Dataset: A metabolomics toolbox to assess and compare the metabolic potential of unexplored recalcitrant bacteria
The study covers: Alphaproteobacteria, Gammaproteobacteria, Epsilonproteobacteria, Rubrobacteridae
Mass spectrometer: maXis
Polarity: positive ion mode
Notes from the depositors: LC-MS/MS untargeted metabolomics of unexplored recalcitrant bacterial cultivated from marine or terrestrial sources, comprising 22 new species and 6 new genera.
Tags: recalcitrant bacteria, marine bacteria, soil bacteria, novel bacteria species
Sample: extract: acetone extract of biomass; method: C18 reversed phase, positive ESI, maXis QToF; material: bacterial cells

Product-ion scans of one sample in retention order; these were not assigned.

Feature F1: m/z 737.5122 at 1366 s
**Large (over 40%)** 737.5108
**Small (up to 10%)** 309.2798; 311.2958; 439.2919; 600.5325; 735.5630

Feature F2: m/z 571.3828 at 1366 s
**Large (over 40%)** 571.3824

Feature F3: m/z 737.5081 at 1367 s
**Large (over 40%)** 737.5104
**Small (up to 10%)** 309.2795; 311.2950; 679.5959; 735.5620

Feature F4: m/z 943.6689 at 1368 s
**Large (over 40%)** 943.6703

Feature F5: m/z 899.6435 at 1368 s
**Large (over 40%)** 899.6442
**Small (up to 10%)** 899.5896

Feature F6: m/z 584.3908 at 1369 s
**Large (over 40%)** 584.3898

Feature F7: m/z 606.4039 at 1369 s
**Large (over 40%)** 606.4031
**Small (up to 10%)** 90.9762; 129.9871; 226.9527; 265.9642

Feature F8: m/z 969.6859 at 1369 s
**Large (over 40%)** 969.6857

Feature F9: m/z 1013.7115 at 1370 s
**Large (over 40%)** 1013.7114

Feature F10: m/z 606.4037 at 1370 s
**Large (over 40%)** 606.4036
**Small (up to 10%)** 226.9523; 265.9643

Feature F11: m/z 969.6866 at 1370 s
**Large (over 40%)** 969.6856

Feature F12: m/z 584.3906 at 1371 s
**Large (over 40%)** 584.3902

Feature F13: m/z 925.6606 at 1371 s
**Large (over 40%)** 925.6601
**Small (up to 10%)** 723.5634

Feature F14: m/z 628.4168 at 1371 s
**Large (over 40%)** 628.4166
**Small (up to 10%)** 626.5527

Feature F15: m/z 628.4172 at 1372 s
**Large (over 40%)** 628.4171
**Small (up to 10%)** 227.2019; 626.5483

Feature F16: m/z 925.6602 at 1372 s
**Large (over 40%)** 925.6599
**Small (up to 10%)** 723.5615

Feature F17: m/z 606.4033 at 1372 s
**Large (over 40%)** 606.4027
**Small (up to 10%)** 226.9523; 265.9630

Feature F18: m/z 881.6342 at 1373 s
**Large (over 40%)** 881.6332

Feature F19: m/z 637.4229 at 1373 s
**Large (over 40%)** 637.4224
**Medium (10 to 40%)** 226.9518
**Small (up to 10%)** 90.9766; 606.4042

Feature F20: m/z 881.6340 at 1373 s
**Large (over 40%)** 881.6335

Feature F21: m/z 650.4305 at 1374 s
**Large (over 40%)** 650.4299
**Small (up to 10%)** 70.0649; 115.0861; 227.2016; 379.3332; 397.3426; 648.4528

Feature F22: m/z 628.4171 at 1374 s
**Large (over 40%)** 628.4172
**Small (up to 10%)** 626.5477

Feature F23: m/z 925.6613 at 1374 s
**Large (over 40%)** 925.6596
**Small (up to 10%)** 723.5637

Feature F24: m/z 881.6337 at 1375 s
**Large (over 40%)** 881.6334

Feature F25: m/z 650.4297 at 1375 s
**Large (over 40%)** 650.4303
**Small (up to 10%)** 70.0649; 115.0871; 379.3330; 397.3437; 648.4493

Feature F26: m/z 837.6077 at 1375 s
**Large (over 40%)** 837.6078
**Small (up to 10%)** 90.9768; 226.9519; 430.9169

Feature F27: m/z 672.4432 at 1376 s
**Large (over 40%)** 672.4431
**Small (up to 10%)** 129.9874; 265.9632

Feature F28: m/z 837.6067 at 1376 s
**Large (over 40%)** 837.6064
**Small (up to 10%)** 226.9522; 362.9265

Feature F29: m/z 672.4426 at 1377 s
**Large (over 40%)** 672.4424
**Small (up to 10%)** 226.9518; 265.9632

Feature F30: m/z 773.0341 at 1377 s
**Large (over 40%)** 773.0325
**Small (up to 10%)** 90.9769; 737.5115; 738.0128

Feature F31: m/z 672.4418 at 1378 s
**Large (over 40%)** 672.4431
**Small (up to 10%)** 227.2014; 670.4612

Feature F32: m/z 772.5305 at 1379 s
**Large (over 40%)** 772.5306
**Small (up to 10%)** 737.5103; 738.0092

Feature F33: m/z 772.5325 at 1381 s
**Large (over 40%)** 772.5302
**Small (up to 10%)** 226.9521; 430.9144

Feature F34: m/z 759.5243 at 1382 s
**Large (over 40%)** 759.5234
**Small (up to 10%)** 705.6155; 757.5579

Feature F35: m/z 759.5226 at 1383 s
**Large (over 40%)** 759.5227
**Small (up to 10%)** 96.0808; 705.6136; 757.5598

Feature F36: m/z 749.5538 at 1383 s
**Large (over 40%)** 749.5546
**Medium (10 to 40%)** 693.6143; 716.4698; 747.6110
**Small (up to 10%)** 694.6149; 716.9707; 717.4725; 747.0170

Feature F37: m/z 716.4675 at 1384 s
**Large (over 40%)** 716.4681
**Small (up to 10%)** 70.0648; 115.0865; 714.4922; 714.5829

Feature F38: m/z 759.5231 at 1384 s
**Large (over 40%)** 759.5234
**Small (up to 10%)** 309.2804; 311.2955; 705.6133; 757.5659

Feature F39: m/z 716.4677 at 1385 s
**Large (over 40%)** 716.4698
**Small (up to 10%)** 70.0646; 115.0866; 714.5817

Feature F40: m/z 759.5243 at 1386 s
**Large (over 40%)** 759.5239
**Small (up to 10%)** 309.2805; 311.2950; 705.6137; 757.5499

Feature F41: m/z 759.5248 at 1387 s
**Large (over 40%)** 759.5240
**Small (up to 10%)** 96.0809; 309.2788; 311.2954; 705.6143; 757.5579

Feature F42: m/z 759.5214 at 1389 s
**Large (over 40%)** 759.5228
**Small (up to 10%)** 309.2776; 311.2945; 705.6122; 757.5571

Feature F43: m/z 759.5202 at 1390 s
**Large (over 40%)** 759.5240
**Small (up to 10%)** 309.2797; 311.2946; 705.6154; 757.5513

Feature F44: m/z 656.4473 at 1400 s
**Large (over 40%)** 656.4464
**Small (up to 10%)** 70.0653; 115.0873; 654.5848

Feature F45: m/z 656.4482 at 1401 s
**Large (over 40%)** 656.4469
**Small (up to 10%)** 70.0653; 115.0874; 380.3365; 654.5867

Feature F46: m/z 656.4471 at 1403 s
**Large (over 40%)** 656.4468
**Small (up to 10%)** 70.0649; 115.0860; 654.5883

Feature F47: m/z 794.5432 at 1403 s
**Large (over 40%)** 794.5467
**Medium (10 to 40%)** 728.4901; 734.6517; 792.6918
**Small (up to 10%)** 110.0965; 724.5648; 733.6453; 735.6531

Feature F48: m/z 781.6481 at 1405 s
**Large (over 40%)** 781.6445
**Small (up to 10%)** 265.9637; 721.6340

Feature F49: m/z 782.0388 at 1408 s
**Large (over 40%)** 782.0386
**Medium (10 to 40%)** 401.3137; 485.3706
**Small (up to 10%)** 233.0764; 486.3747; 645.4485; 779.6738

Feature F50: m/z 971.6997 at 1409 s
**Large (over 40%)** 971.6992
**Small (up to 10%)** 90.9761

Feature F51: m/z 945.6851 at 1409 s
**Large (over 40%)** 945.6844
**Small (up to 10%)** 943.6520

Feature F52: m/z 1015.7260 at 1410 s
**Large (over 40%)** 1015.7266

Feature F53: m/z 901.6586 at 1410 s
**Large (over 40%)** 901.6592
**Small (up to 10%)** 899.6521

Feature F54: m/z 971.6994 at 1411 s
**Large (over 40%)** 971.6990
**Small (up to 10%)** 689.4424; 771.5209

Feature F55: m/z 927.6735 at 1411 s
**Large (over 40%)** 927.6739
**Small (up to 10%)** 723.5612

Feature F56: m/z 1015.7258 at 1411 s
**Large (over 40%)** 1015.7268
**Small (up to 10%)** 733.4701

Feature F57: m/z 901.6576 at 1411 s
**Large (over 40%)** 901.6603
**Small (up to 10%)** 899.6201

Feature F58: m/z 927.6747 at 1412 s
**Large (over 40%)** 927.6744
**Small (up to 10%)** 645.4172; 723.5640

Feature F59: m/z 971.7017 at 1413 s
**Large (over 40%)** 971.7018
**Small (up to 10%)** 90.9771; 689.4464

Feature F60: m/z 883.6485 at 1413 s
**Large (over 40%)** 883.6494
**Small (up to 10%)** 749.5762

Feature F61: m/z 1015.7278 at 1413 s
**Large (over 40%)** 1015.7285

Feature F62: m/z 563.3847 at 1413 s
**Large (over 40%)** 563.3847
**Small (up to 10%)** 90.9771; 226.9521; 561.3981

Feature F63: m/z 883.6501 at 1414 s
**Large (over 40%)** 883.6494

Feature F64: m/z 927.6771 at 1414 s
**Large (over 40%)** 927.6751
**Small (up to 10%)** 645.4200; 717.4388; 724.5669; 727.4980

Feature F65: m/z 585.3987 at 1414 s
**Large (over 40%)** 585.3979

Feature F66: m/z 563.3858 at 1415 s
**Large (over 40%)** 563.3856
**Small (up to 10%)** 90.9769; 226.9523; 561.3975

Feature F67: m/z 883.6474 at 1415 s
**Large (over 40%)** 883.6487
**Small (up to 10%)** 601.3958; 673.4135

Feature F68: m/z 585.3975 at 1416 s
**Large (over 40%)** 585.3976

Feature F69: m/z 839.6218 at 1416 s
**Large (over 40%)** 839.6227
**Small (up to 10%)** 226.9520

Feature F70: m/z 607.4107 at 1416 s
**Large (over 40%)** 607.4114
**Small (up to 10%)** 90.9771; 226.9520; 227.2012; 265.9631; 576.3852; 605.4236

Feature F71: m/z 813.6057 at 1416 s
**Large (over 40%)** 813.6063
**Small (up to 10%)** 749.5804; 755.6252; 759.6620; 781.5396; 782.0396

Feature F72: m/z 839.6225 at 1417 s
**Large (over 40%)** 839.6230
**Small (up to 10%)** 226.9521; 362.9280

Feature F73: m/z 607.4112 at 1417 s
**Large (over 40%)** 607.4106
**Small (up to 10%)** 226.9515; 265.9638; 309.2786; 605.4238

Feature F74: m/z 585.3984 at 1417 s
**Large (over 40%)** 585.3990

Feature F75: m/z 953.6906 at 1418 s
**Large (over 40%)** 953.6907

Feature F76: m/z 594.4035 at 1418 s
**Large (over 40%)** 594.4040

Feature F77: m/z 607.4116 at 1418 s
**Large (over 40%)** 607.4119
**Small (up to 10%)** 226.9512; 227.2017; 265.9633; 605.4243

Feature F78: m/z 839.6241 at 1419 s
**Large (over 40%)** 839.6232
**Small (up to 10%)** 226.9518; 362.9273

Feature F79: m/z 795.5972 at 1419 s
**Large (over 40%)** 795.5963
**Small (up to 10%)** 728.4819; 729.4929; 735.6540

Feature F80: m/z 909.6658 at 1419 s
**Large (over 40%)** 909.6655

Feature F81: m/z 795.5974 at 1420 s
**Large (over 40%)** 795.5970
**Small (up to 10%)** 728.4865

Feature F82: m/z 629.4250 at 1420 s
**Large (over 40%)** 629.4252
**Small (up to 10%)** 227.2009; 309.2808

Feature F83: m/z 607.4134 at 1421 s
**Large (over 40%)** 607.4114
**Small (up to 10%)** 226.9522; 227.2018; 265.9619; 605.4246

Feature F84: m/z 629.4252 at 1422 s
**Large (over 40%)** 629.4253
**Small (up to 10%)** 227.2019; 309.2804

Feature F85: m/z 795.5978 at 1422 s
**Large (over 40%)** 795.5966
**Small (up to 10%)** 728.4856; 735.6513

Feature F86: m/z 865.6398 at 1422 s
**Large (over 40%)** 865.6390
**Small (up to 10%)** 728.4896

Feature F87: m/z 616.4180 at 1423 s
**Large (over 40%)** 616.4177
**Small (up to 10%)** 614.4182

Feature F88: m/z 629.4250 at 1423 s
**Large (over 40%)** 629.4250
**Small (up to 10%)** 227.2022; 309.2803

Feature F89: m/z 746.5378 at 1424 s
**Large (over 40%)** 746.5370
**Medium (10 to 40%)** 744.5004
**Small (up to 10%)** 227.2017; 743.9948; 744.0398; 745.0043

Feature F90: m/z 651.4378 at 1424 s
**Large (over 40%)** 651.4363
**Small (up to 10%)** 70.0653; 115.0872; 227.2000; 379.3331; 397.3426

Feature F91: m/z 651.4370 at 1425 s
**Large (over 40%)** 651.4371
**Small (up to 10%)** 70.0648; 115.0869; 116.0713; 227.2005; 309.2793; 379.3329; 397.3428
